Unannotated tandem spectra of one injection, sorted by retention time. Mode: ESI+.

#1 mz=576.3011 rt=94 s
[576.3000, 100]
[217.1187, 40]
[314.1711, 39]
[266.1249, 17]
[235.1194, 15]
[363.1779, 15]
[70.0645, 14]
[110.0710, 11]
[259.1361, 7]
[428.2143, 7]
[155.0928, 7]
[331.1622, 5]
[120.0808, 5]
[500.2369, 4]
[183.1490, 4]
[245.1282, 4]
[249.0991, 3]
[226.1196, 3]
[364.1815, 3]
[207.1250, 2]
[339.2029, 2]
[84.0439, 1]

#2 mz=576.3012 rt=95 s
[576.3007, 100]
[217.1185, 43]
[314.1714, 42]
[266.1256, 18]
[235.1191, 16]
[363.1783, 16]
[70.0645, 15]
[110.0712, 11]
[155.0928, 8]
[259.1359, 7]
[428.2147, 6]
[331.1610, 5]
[120.0807, 5]
[249.0987, 5]
[500.2365, 4]
[183.1493, 4]
[245.1290, 3]
[226.1187, 3]
[195.1137, 3]
[364.1817, 3]
[391.1731, 3]
[207.1249, 2]

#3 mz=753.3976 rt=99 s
[753.3964, 100]
[105.1022, 16]
[131.0813, 12]
[263.1720, 11]
[86.0594, 9]
[481.2237, 9]
[350.2015, 8]
[244.0933, 6]
[114.0545, 4]

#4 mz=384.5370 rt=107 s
[215.1393, 100]
[70.0645, 74]
[110.0710, 47]
[155.0848, 29]
[127.0865, 24]
[272.1604, 20]
[266.1249, 18]
[84.0439, 14]
[217.1184, 14]
[363.1776, 8]
[249.0987, 7]
[207.1242, 6]
[259.1360, 5]
[268.1668, 4]
[199.1086, 4]

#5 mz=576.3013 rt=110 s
[576.3000, 100]
[217.1193, 55]
[314.1721, 51]
[70.0645, 26]
[266.1255, 26]
[235.1200, 20]
[363.1781, 20]
[110.0714, 15]
[428.2151, 13]
[120.0807, 12]
[331.1630, 11]
[155.0927, 8]
[245.1292, 8]
[226.1195, 7]
[259.1375, 6]
[126.0549, 6]
[183.1498, 6]
[249.0975, 5]
[500.2371, 4]
[285.1236, 4]
[84.0444, 3]
[339.2024, 3]

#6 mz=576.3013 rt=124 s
[576.3011, 100]
[217.1199, 43]
[314.1715, 37]
[70.0644, 20]
[266.1251, 17]
[235.1189, 15]
[229.1549, 13]
[363.1771, 12]
[428.2144, 12]
[110.0714, 11]
[331.1613, 9]
[120.0806, 8]
[155.0928, 8]
[183.1497, 6]
[259.1365, 5]
[245.1287, 5]
[195.1121, 3]
[285.1230, 3]
[376.1921, 3]
[203.1047, 2]

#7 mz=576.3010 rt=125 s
[576.2995, 100]
[217.1191, 42]
[314.1723, 35]
[70.0646, 21]
[266.1258, 17]
[235.1197, 15]
[110.0715, 14]
[363.1789, 13]
[229.1551, 12]
[428.2143, 10]
[331.1611, 9]
[120.0808, 9]
[155.0924, 8]
[350.1390, 8]
[245.1296, 7]
[285.1200, 5]
[195.1129, 5]
[259.1353, 5]
[376.1907, 5]
[500.2369, 4]
[183.1502, 4]
[216.0987, 2]

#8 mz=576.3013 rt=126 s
[576.2996, 100]
[217.1195, 58]
[314.1719, 48]
[70.0643, 35]
[266.1255, 23]
[229.1552, 19]
[235.1199, 18]
[363.1776, 17]
[110.0714, 17]
[428.2145, 15]
[120.0807, 14]
[331.1629, 13]
[245.1285, 13]
[155.0920, 10]
[315.1748, 8]
[259.1356, 7]
[285.1216, 6]
[183.1501, 5]
[376.1912, 5]
[249.0987, 5]
[195.1130, 4]
[84.0435, 3]

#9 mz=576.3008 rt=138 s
[576.2999, 100]
[217.1200, 44]
[314.1724, 34]
[70.0646, 19]
[266.1259, 18]
[428.2148, 13]
[235.1190, 12]
[110.0712, 11]
[363.1786, 11]
[155.0928, 7]
[245.1288, 7]
[226.1214, 5]

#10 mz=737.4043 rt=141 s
[737.4017, 100]
[247.1767, 19]
[334.2090, 18]
[465.2314, 17]
[86.0596, 11]
[131.0812, 10]
[273.1816, 4]
[244.0918, 3]
[218.1128, 3]
[227.0657, 2]

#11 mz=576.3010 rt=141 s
[576.2992, 100]
[217.1212, 39]
[314.1711, 34]
[70.0644, 21]
[285.1208, 21]
[428.2164, 15]
[331.1604, 14]
[120.0803, 13]
[235.1195, 12]
[363.1768, 9]
[245.1291, 8]
[155.0929, 7]
[195.1139, 3]

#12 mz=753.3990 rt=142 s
[753.3974, 100]
[105.1023, 17]
[86.0595, 12]
[131.0817, 11]
[263.1725, 10]
[350.2039, 10]
[244.0933, 5]

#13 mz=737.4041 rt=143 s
[737.4028, 100]
[334.2089, 24]
[247.1770, 22]
[465.2304, 19]
[86.0597, 19]
[131.0815, 13]
[244.0932, 5]
[273.1819, 5]
[227.0667, 4]
[229.1654, 4]
[359.1202, 4]
[255.1709, 3]
[231.2072, 3]
[218.1141, 3]
[404.2051, 3]
[200.1034, 2]
[191.0661, 2]

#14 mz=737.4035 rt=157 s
[737.4032, 100]
[334.2099, 18]
[247.1772, 17]
[465.2315, 14]
[86.0600, 11]
[131.0813, 10]
[218.1138, 4]
[273.1817, 3]
[244.0935, 3]
[255.1709, 2]
[386.1977, 2]
[228.1582, 2]
[191.0660, 2]

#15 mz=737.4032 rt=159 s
[737.4029, 100]
[247.1774, 24]
[334.2092, 22]
[465.2320, 18]
[86.0597, 15]
[131.0816, 15]
[113.0708, 7]
[244.0949, 5]
[229.1662, 4]
[218.1148, 4]
[227.1760, 4]
[377.1353, 3]
[273.1833, 3]
[191.0678, 3]
[255.1716, 2]
[313.1178, 2]

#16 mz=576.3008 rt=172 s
[576.2982, 100]
[217.1207, 52]
[70.0645, 33]
[314.1712, 27]
[331.1620, 23]
[285.1217, 22]
[120.0808, 21]
[235.1194, 14]
[110.0709, 13]
[226.1198, 11]
[245.1285, 11]
[183.1490, 9]
[211.1436, 6]
[291.1447, 6]
[251.1508, 6]
[155.0935, 5]

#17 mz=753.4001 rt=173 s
[753.3965, 100]
[105.1023, 15]
[86.0597, 13]
[481.2240, 12]
[350.2058, 10]
[263.1709, 9]
[131.0815, 8]
[114.0541, 6]
[244.0925, 5]

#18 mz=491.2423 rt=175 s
[263.1392, 100]
[120.0807, 39]
[229.1543, 24]
[377.2021, 17]
[70.0644, 15]
[136.0758, 7]
[86.0592, 5]

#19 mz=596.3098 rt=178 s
[215.1390, 100]
[455.2125, 40]
[70.0641, 12]
[334.2077, 7]
[131.0814, 4]

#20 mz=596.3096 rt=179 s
[215.1393, 100]
[455.2137, 44]
[70.0643, 10]
[334.2103, 7]
[131.0817, 4]
[89.1070, 3]

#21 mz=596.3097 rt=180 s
[215.1391, 100]
[455.2127, 39]
[70.0642, 11]
[334.2088, 7]
[131.0820, 4]
[86.0601, 3]

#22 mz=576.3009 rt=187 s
[576.2988, 100]
[217.1197, 42]
[314.1710, 33]
[70.0645, 22]
[266.1254, 15]
[428.2141, 15]
[363.1786, 13]
[110.0712, 13]
[331.1621, 12]
[120.0806, 12]
[235.1188, 12]
[245.1294, 10]
[183.1491, 8]
[226.1190, 7]
[155.0935, 7]
[211.1446, 7]
[251.1508, 5]
[259.1358, 4]

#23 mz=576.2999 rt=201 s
[576.2983, 100]
[217.1224, 49]
[70.0643, 37]
[314.1707, 28]
[428.2140, 25]
[331.1610, 24]
[120.0807, 20]
[223.1557, 20]
[110.0711, 20]
[211.1451, 20]
[183.1495, 19]
[245.1283, 15]
[266.1238, 13]
[235.1197, 11]
[251.1519, 11]

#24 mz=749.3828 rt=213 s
[737.4035, 100]
[244.1661, 21]
[334.2097, 9]
[247.1786, 8]
[217.1338, 5]

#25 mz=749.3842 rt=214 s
[737.4025, 100]
[244.1657, 19]
[334.2107, 8]
[247.1782, 6]
[217.1337, 5]

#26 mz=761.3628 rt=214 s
[761.3625, 100]
[759.3895, 25]
[737.4075, 13]
[247.1779, 6]
[217.1340, 6]

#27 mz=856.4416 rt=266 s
[284.1246, 100]
[856.4389, 99]
[397.2083, 56]
[369.2142, 29]
[186.1240, 18]
[643.3292, 16]
[496.2769, 14]
[155.0815, 12]
[398.2115, 11]
[256.1298, 8]
[214.1187, 8]
[468.2823, 7]
[300.1555, 6]
[70.0645, 4]
[497.2790, 4]
[383.1934, 3]

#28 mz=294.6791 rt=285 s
[122.0715, 100]
[116.0705, 95]
[263.1505, 63]
[70.0647, 47]
[95.0601, 35]
[235.1553, 31]

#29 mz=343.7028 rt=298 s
[70.0645, 100]
[229.1550, 79]
[214.1304, 32]
[169.1085, 23]
[112.0868, 19]
[186.1352, 13]
[197.1039, 11]
[230.1583, 10]
[127.0867, 10]
[155.0819, 9]
[278.1560, 8]
[120.0808, 7]
[71.0677, 6]
[157.1086, 6]
[142.0974, 5]
[217.1345, 5]
[311.1834, 5]
[140.0823, 3]

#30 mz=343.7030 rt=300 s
[70.0646, 100]
[229.1551, 79]
[214.1304, 31]
[169.1089, 22]
[112.0869, 20]
[186.1354, 13]
[197.1040, 11]
[230.1586, 11]
[155.0820, 10]
[127.0867, 9]
[278.1564, 8]
[120.0807, 7]
[217.1344, 6]
[142.0978, 6]
[71.0679, 6]
[157.1089, 5]
[311.1837, 5]

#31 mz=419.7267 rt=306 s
[230.1141, 100]
[70.0645, 54]
[155.0817, 26]
[217.1344, 19]
[365.2198, 15]
[183.1496, 14]
[245.1295, 12]
[213.0873, 10]
[337.2236, 9]
[252.1346, 6]
[127.0866, 5]
[133.0610, 5]
[86.0965, 5]
[120.0810, 4]

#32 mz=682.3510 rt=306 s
[682.3494, 100]
[326.2084, 24]
[110.0710, 13]
[70.0644, 11]
[229.1558, 10]
[207.1241, 7]
[183.1499, 7]
[363.1782, 7]
[266.1253, 6]
[243.1096, 6]
[440.2505, 5]
[211.1445, 5]
[296.1599, 4]
[577.2798, 4]
[396.1968, 4]
[513.2507, 3]
[528.7541, 3]
[521.7658, 2]

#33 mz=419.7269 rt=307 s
[230.1140, 100]
[70.0644, 46]
[155.0820, 25]
[217.1346, 18]
[365.2196, 13]
[183.1492, 11]
[245.1289, 10]
[213.0878, 8]
[337.2240, 8]
[127.0868, 6]
[252.1342, 5]
[86.0962, 4]
[399.2033, 3]

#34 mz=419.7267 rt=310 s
[230.1141, 100]
[70.0645, 46]
[155.0818, 24]
[217.1338, 16]
[365.2193, 15]
[183.1496, 12]
[231.1171, 11]
[245.1290, 10]
[213.0879, 9]
[337.2244, 8]
[127.0868, 5]
[133.0613, 5]
[252.1353, 5]
[120.0811, 4]
[240.1709, 4]
[399.2030, 3]

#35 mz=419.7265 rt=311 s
[230.1142, 100]
[70.0646, 50]
[155.0819, 27]
[217.1345, 17]
[365.2192, 16]
[183.1498, 12]
[231.1171, 11]
[245.1294, 11]
[213.0881, 9]
[337.2245, 8]
[127.0867, 6]
[252.1354, 5]
[133.0611, 5]
[120.0810, 4]
[240.1710, 4]
[399.2040, 4]

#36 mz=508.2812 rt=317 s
[394.2273, 100]
[201.1242, 59]
[70.0646, 31]
[212.1039, 31]
[110.0713, 31]
[229.1196, 18]
[167.0822, 13]
[508.2805, 12]
[235.1208, 12]
[253.1324, 11]
[217.1352, 6]
[309.1565, 5]
[141.1035, 4]

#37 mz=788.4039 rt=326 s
[788.4022, 100]
[428.2141, 71]
[331.1624, 20]
[266.1258, 13]
[476.2626, 9]
[120.0815, 6]
[245.1287, 6]
[226.1195, 5]
[195.1133, 4]
[104.0530, 4]
[70.0651, 4]
[234.1086, 4]
[212.1397, 3]
[526.2687, 2]

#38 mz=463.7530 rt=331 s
[245.1139, 100]
[70.0646, 37]
[217.1339, 13]
[120.0807, 12]
[197.1292, 10]
[342.1818, 9]
[169.1339, 8]
[84.0437, 7]
[227.1034, 6]
[455.2661, 5]
[427.2708, 3]
[126.0549, 3]
[148.0610, 3]

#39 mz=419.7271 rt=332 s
[230.1138, 100]
[70.0647, 52]
[155.0820, 26]
[217.1341, 18]
[365.2186, 13]
[183.1490, 11]
[245.1283, 11]
[337.2252, 6]
[127.0863, 5]
[86.0966, 3]

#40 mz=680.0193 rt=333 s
[680.0192, 100]
[205.1192, 41]
[213.1240, 31]
[527.2828, 28]
[120.0807, 23]
[70.0647, 21]
[323.1726, 17]
[266.1254, 16]
[226.1186, 15]
[363.1795, 13]
[419.7234, 12]
[296.1619, 11]
[278.1518, 11]
[430.2310, 10]
[110.0714, 10]
[674.3452, 9]
[640.9943, 7]
[395.2290, 7]
[235.1198, 7]
[195.1133, 7]
[155.0925, 7]
[377.2189, 6]

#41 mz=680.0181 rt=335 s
[680.0175, 100]
[205.1188, 46]
[213.1245, 31]
[120.0806, 25]
[527.2844, 25]
[70.0645, 20]
[323.1720, 17]
[266.1253, 16]
[226.1191, 13]
[640.9885, 10]
[296.1615, 10]
[395.2311, 9]
[674.0120, 8]
[104.0533, 8]
[419.7220, 8]
[159.1123, 8]
[430.2303, 7]
[235.1194, 7]
[245.1282, 7]
[195.1146, 6]
[616.8313, 6]
[668.0076, 4]

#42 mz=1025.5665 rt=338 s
[1025.5645, 100]
[583.3242, 36]
[827.4290, 33]
[455.2666, 18]
[342.1823, 15]
[245.1152, 9]
[781.4590, 9]
[682.3918, 7]
[355.1625, 6]
[486.2720, 5]
[555.3303, 5]
[472.2930, 5]
[427.2709, 5]
[197.1292, 4]
[373.1748, 4]
[344.1824, 3]
[653.4034, 3]
[70.0648, 3]
[169.1340, 3]
[120.0807, 2]
[441.2504, 2]
[314.1888, 2]

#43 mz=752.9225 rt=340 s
[344.1819, 100]
[751.3787, 44]
[215.1395, 35]
[227.1028, 24]
[217.1343, 22]
[653.3609, 21]
[70.0644, 17]
[245.1290, 16]
[268.1665, 13]
[588.3040, 13]
[340.1627, 9]
[360.1947, 8]
[199.1082, 6]
[491.2518, 6]
[316.1877, 6]
[453.2448, 6]
[229.1560, 5]
[171.1155, 4]
[185.0930, 4]

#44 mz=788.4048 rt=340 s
[788.4018, 100]
[428.2155, 69]
[331.1621, 20]
[229.1547, 16]
[266.1256, 16]
[786.4199, 14]
[226.1193, 8]
[70.0655, 7]
[120.0805, 7]
[239.1145, 5]

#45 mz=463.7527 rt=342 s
[245.1140, 100]
[70.0647, 34]
[217.1343, 12]
[197.1291, 10]
[120.0808, 10]
[342.1829, 8]
[169.1340, 7]
[84.0441, 7]
[126.0553, 5]
[227.1033, 4]
[455.2678, 4]
[195.1131, 4]
[101.0709, 3]
[181.0977, 3]

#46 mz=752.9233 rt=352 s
[215.1393, 100]
[653.3611, 53]
[752.9210, 38]
[340.1621, 31]
[453.2463, 19]
[226.1192, 18]
[360.1920, 17]
[70.0645, 14]
[316.1880, 12]
[638.3516, 9]
[425.2520, 8]
[230.1144, 6]
[308.1985, 6]
[296.1968, 5]
[537.3058, 5]
[173.1294, 5]
[635.3511, 5]
[409.2457, 4]
[545.2919, 4]
[540.2791, 4]
[751.3757, 3]
[620.3410, 3]

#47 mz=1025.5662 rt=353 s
[1025.5662, 100]
[583.3246, 38]
[827.4283, 32]
[455.2658, 18]
[342.1819, 14]
[682.3918, 9]
[245.1151, 9]
[781.4597, 8]
[472.2921, 6]
[486.2718, 6]
[555.3312, 6]
[355.1618, 5]
[427.2707, 4]
[197.1283, 4]
[199.1441, 4]
[373.1723, 3]
[653.4028, 3]
[70.0647, 3]
[344.1837, 3]
[358.2139, 2]
[169.1338, 2]
[441.2508, 2]

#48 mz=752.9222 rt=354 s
[215.1395, 100]
[653.3608, 56]
[752.9198, 43]
[340.1617, 35]
[453.2459, 21]
[226.1190, 16]
[360.1918, 15]
[316.1882, 15]
[70.0644, 13]
[425.2515, 9]
[638.3513, 8]
[230.1146, 6]
[409.2450, 6]
[173.1290, 5]
[537.3033, 5]
[540.2783, 5]
[308.1973, 4]
[296.1990, 4]
[545.2908, 4]
[620.3405, 3]
[312.1666, 3]
[744.4099, 3]

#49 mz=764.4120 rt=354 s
[215.1400, 100]
[261.1235, 61]
[233.1286, 40]
[340.1622, 40]
[226.1192, 39]
[376.1868, 39]
[70.0642, 37]
[173.1295, 30]
[276.1348, 26]
[453.2481, 19]
[389.2186, 19]
[201.1239, 10]

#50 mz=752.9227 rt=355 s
[215.1395, 100]
[653.3622, 54]
[752.9216, 41]
[340.1624, 31]
[453.2465, 19]
[226.1195, 17]
[360.1930, 17]
[70.0646, 13]
[316.1870, 12]
[638.3533, 10]
[425.2515, 8]
[173.1287, 6]
[230.1137, 6]
[296.1974, 6]
[308.1980, 5]
[545.2921, 5]
[540.2798, 5]
[331.1628, 5]
[409.2480, 5]
[391.2338, 4]
[537.3021, 4]
[522.2678, 4]

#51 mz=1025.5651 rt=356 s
[1025.5660, 100]
[583.3241, 41]
[827.4291, 36]
[455.2656, 18]
[342.1813, 14]
[682.3921, 9]
[781.4601, 9]
[245.1150, 9]
[486.2714, 6]
[472.2921, 6]
[555.3304, 6]
[355.1617, 5]
[427.2708, 4]
[653.4030, 4]
[199.1446, 3]
[373.1729, 3]
[197.1287, 3]
[358.2123, 2]
[70.0645, 2]
[441.2503, 2]
[169.1335, 2]
[120.0810, 2]

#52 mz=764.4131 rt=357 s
[764.4124, 100]
[215.1394, 42]
[261.1236, 28]
[244.1294, 26]
[376.1862, 16]
[226.1192, 16]
[70.0650, 12]
[173.1283, 12]
[340.1622, 10]
[211.1440, 6]

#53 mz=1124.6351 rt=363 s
[1124.6342, 100]
[926.4966, 39]
[583.3248, 29]
[781.4609, 18]
[455.2654, 11]
[344.1825, 11]
[342.1823, 10]
[472.2402, 6]
[454.2299, 5]
[1122.5580, 4]
[682.3938, 4]
[653.4037, 3]
[486.2729, 3]
[199.1448, 3]
[296.1984, 2]
[359.2086, 2]
[245.1283, 2]
[427.2704, 2]
[70.0652, 2]

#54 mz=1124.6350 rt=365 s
[1124.6333, 100]
[926.4964, 37]
[583.3245, 31]
[781.4593, 15]
[455.2656, 13]
[344.1826, 11]
[342.1817, 10]
[1122.5609, 7]
[472.2415, 6]
[653.4022, 5]
[454.2292, 5]
[682.3924, 3]
[555.3309, 3]
[486.2715, 3]
[199.1451, 3]
[296.1973, 2]
[427.2713, 2]
[229.1181, 2]
[314.1860, 1]
[359.2081, 1]
[70.0644, 1]

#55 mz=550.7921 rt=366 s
[230.1137, 100]
[70.0646, 28]
[136.0756, 18]
[337.2241, 15]
[263.1396, 12]
[235.1444, 12]
[155.0818, 12]
[183.1494, 11]
[217.1339, 11]
[245.1289, 10]
[213.0873, 9]
[252.1349, 8]
[419.7267, 8]
[550.7925, 8]
[365.2195, 7]
[507.2597, 5]
[133.0609, 5]
[316.1503, 4]
[116.0709, 4]
[240.1710, 3]
[72.0801, 3]

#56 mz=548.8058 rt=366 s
[230.1137, 100]
[70.0644, 27]
[136.0760, 17]
[337.2238, 15]
[183.1494, 12]
[155.0816, 12]
[245.1287, 12]
[263.1395, 12]
[217.1337, 12]
[235.1446, 11]
[419.7266, 9]
[213.0872, 9]
[252.1345, 8]
[316.1506, 7]
[365.2190, 6]
[507.2603, 4]
[72.0802, 4]
[199.1451, 4]
[399.2039, 4]
[449.7379, 3]
[120.0810, 3]

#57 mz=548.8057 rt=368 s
[230.1138, 100]
[70.0647, 27]
[136.0757, 17]
[337.2244, 15]
[155.0819, 13]
[263.1395, 13]
[235.1445, 12]
[183.1496, 12]
[217.1341, 11]
[245.1286, 10]
[213.0877, 9]
[419.7268, 8]
[252.1351, 8]
[365.2188, 6]
[507.2591, 5]
[240.1707, 4]
[316.1509, 4]

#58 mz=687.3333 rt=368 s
[229.1547, 100]
[687.3312, 52]
[70.0643, 33]
[440.2507, 25]
[217.0825, 18]
[212.1034, 15]
[244.1298, 15]
[534.2200, 11]
[183.1495, 10]
[110.0716, 9]
[685.3615, 8]
[185.0923, 6]
[619.2751, 5]

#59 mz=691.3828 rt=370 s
[244.1296, 100]
[691.3823, 63]
[213.1239, 26]
[70.0646, 25]
[229.1559, 13]
[147.0765, 12]
[217.1330, 12]
[185.0917, 7]

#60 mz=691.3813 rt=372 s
[244.1295, 100]
[691.3811, 62]
[229.1558, 29]
[70.0648, 18]
[147.0768, 15]
[213.1238, 11]
[688.8362, 11]
[217.1348, 10]
[185.0925, 7]
[440.2535, 5]
[261.0905, 5]
[211.1454, 4]

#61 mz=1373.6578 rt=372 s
[1373.6583, 100]
[440.2516, 12]
[934.4137, 10]
[553.3352, 2]
[1145.5150, 1]
[916.4014, 1]

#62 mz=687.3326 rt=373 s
[229.1550, 100]
[687.3322, 44]
[440.2506, 33]
[70.0645, 23]
[217.0825, 20]
[212.1036, 18]
[230.1586, 13]
[288.1201, 11]
[534.2208, 10]
[167.0820, 8]
[309.1465, 6]
[619.2734, 5]
[343.1982, 5]
[189.0876, 5]
[185.0927, 4]
[86.0962, 4]
[678.8228, 4]
[244.1295, 4]

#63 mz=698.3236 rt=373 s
[698.3229, 100]
[229.1553, 47]
[217.0826, 27]
[70.0644, 15]
[230.1578, 6]
[288.1213, 4]
[462.2347, 4]
[183.1489, 3]
[167.0825, 3]
[687.3306, 3]

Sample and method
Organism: Burkholderia dolosa
Mass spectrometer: impact II
This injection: time: 24 h; medium: LB; strain: AU0645; extract: solid-phase extraction
Data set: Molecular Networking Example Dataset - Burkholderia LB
